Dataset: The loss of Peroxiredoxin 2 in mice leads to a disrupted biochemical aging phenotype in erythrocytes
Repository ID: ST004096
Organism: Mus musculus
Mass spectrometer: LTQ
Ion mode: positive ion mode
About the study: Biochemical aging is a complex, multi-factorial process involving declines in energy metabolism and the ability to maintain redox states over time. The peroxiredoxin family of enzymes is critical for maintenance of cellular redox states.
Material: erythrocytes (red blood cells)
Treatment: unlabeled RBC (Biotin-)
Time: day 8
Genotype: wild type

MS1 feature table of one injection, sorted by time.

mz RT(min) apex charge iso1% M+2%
865.3 5.58 1.9e4 - - -
642.5 5.58 1.8e4 - - -
537.4 5.58 1.6e4 - - -
661.6 5.58 1.5e4 - - -
193.1 5.58 1.5e4 - - -
104.3 5.58 1.2e4 - - -
435.9 5.59 3.7e4 - - -
351.4 5.59 3.0e4 - - -
408.4 5.59 2.5e4 - - -
866.8 5.59 2.2e4 - - -
451.1 5.59 2.1e4 - - -
801.6 5.59 1.7e4 - - -
605.9 5.59 1.7e4 - - -
770.0 5.59 1.6e4 - - -
511.4 5.59 1.6e4 - - -
667.8 5.59 1.5e4 - - -
740.7 5.59 1.5e4 - - -
289.2 5.59 1.2e4 - - -
176.2 5.59 1.2e4 - - -
264.2 5.59 9.5e3 - - -
694.3 5.60 6.8e4 - - -
746.5 5.60 6.7e4 - - -
410.4 5.60 4.4e4 - - -
409.3 5.60 3.1e4 - - -
748.5 5.60 2.0e4 - - -
372.2 5.60 1.9e4 - - -
579.4 5.60 1.9e4 - - -
187.2 5.60 1.8e4 - - -
230.2 5.60 1.5e4 - - -
634.4 5.60 1.3e4 - - -
190.2 5.60 1.1e4 - - -
163.2 5.60 1.0e4 - - -
216.2 5.60 9.4e3 - - -
100.2 5.60 8.9e3 - - -
153.2 5.60 8.8e3 - - -
494.3 5.60 3.2e4 1 41 -
672.4 5.60 3.2e4 - - -
479.1 5.60 2.3e4 - - -
236.2 5.60 1.6e4 - - -
616.5 5.60 1.6e4 - - -
904.1 5.60 1.5e4 - - -
796.6 5.60 1.3e4 - - -
474.8 5.60 1.0e4 - - -
192.2 5.60 9.2e3 - - -
220.2 5.60 7.4e3 - - -
306.7 5.61 4.6e4 - - -
430.4 5.61 1.1e4 - - -
194.2 5.61 8.6e3 - - -
708.5 5.62 3.1e4 - - -
729.6 5.62 2.3e4 - - -
698.3 5.62 1.4e4 - - -
155.1 5.62 9.8e3 - - -
261.2 5.62 7.9e3 - - -
404.2 5.62 5.9e4 1 36 -
771.4 5.62 1.8e4 - - -
714.5 5.62 1.5e4 - - -
248.2 5.62 1.3e4 - - -
877.9 5.62 1.1e4 - - -
254.2 5.62 1.1e4 - - -
539.5 5.63 2.2e4 - - -
568.0 5.63 1.8e4 - - -
550.3 5.63 1.6e4 - - -
614.5 5.63 1.6e4 - - -
716.3 5.63 1.3e4 - - -
881.3 5.63 1.2e4 - - -
233.0 5.63 1.1e4 - - -
892.6 5.63 5.8e4 1 60 -
539.7 5.63 4.7e4 - - -
890.3 5.63 3.9e4 1 66 -
570.4 5.63 2.2e4 - - -
569.2 5.63 1.6e4 - - -
913.3 5.63 1.4e4 - - -
252.2 5.63 1.2e4 - - -
914.7 5.63 1.1e4 - - -
221.2 5.63 1.1e4 - - -
158.2 5.63 7.7e3 - - -
877.2 5.63 7.5e3 - - -
484.2 5.64 3.9e4 - - -
232.2 5.64 1.8e4 - - -
799.6 5.64 1.3e4 - - -
473.7 5.64 9.1e3 - - -
554.5 5.65 1.5e4 - - -
906.2 5.65 1.2e4 - - -
532.3 5.65 5.0e4 - - -
256.3 5.65 3.3e4 - - -
165.0 5.65 3.2e4 - - -
743.9 5.65 3.1e4 - - -
468.3 5.65 2.5e4 - - -
811.3 5.65 1.5e4 - - -
673.0 5.65 1.4e4 - - -
350.3 5.66 3.2e4 - - -
738.2 5.66 2.7e4 - - -
711.4 5.66 1.6e4 - - -
188.2 5.66 1.2e4 - - -
296.2 5.66 1.1e4 - - -
411.0 5.67 4.5e4 - - -
755.3 5.67 4.0e4 - - -
313.2 5.67 3.5e4 - - -
299.2 5.67 3.2e4 - - -
306.3 5.67 3.1e4 - - -
